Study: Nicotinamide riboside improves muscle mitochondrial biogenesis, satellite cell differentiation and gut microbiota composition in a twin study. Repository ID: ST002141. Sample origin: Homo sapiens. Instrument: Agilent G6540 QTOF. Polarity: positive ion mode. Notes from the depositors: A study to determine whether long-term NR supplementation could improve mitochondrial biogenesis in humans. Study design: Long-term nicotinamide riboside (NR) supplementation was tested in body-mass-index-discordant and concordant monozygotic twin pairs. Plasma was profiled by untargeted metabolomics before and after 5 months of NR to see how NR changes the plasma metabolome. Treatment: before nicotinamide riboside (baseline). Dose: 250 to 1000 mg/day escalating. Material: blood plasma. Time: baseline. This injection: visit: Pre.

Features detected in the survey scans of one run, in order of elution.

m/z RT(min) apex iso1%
149.023 11.06 4.7e2 -
326.199 11.06 4.3e2 -
347.312 11.06 4.2e2 -
326.341 11.06 4.0e2 -
235.133 11.06 3.9e2 -
228.229 11.07 6.0e2 -
306.279 11.07 4.0e2 -
366.372 11.08 8.6e2 -
251.156 11.08 5.1e2 -
89.060 11.08 4.7e2 -
392.289 11.09 6.8e2 -
147.054 11.09 6.4e2 -
290.287 11.09 5.1e2 -
325.202 11.10 7.1e2 -
208.170 11.10 6.5e2 -
131.162 11.10 4.5e2 -
605.388 11.11 1.8e3 -
378.323 11.11 8.7e2 -
277.202 11.11 7.3e2 -
213.141 11.11 7.1e2 -
484.412 11.11 5.0e2 -
364.304 11.11 4.6e2 -
786.205 11.11 4.3e2 -
92.933 11.11 4.2e2 -
708.511 11.11 4.1e2 -
211.170 11.11 3.9e2 -
152.100 11.11 3.9e2 -
440.357 11.12 6.5e2 -
306.283 11.12 5.8e2 -
422.349 11.12 5.8e2 -
294.211 11.12 5.2e2 -
133.078 11.12 5.2e2 -
300.204 11.12 5.2e2 -
566.572 11.12 5.1e2 -
298.048 11.12 4.9e2 -
251.182 11.12 4.3e2 -
400.303 11.12 3.9e2 -
137.070 11.13 7.0e2 -
337.328 11.13 6.7e2 -
279.158 11.13 6.7e2 -
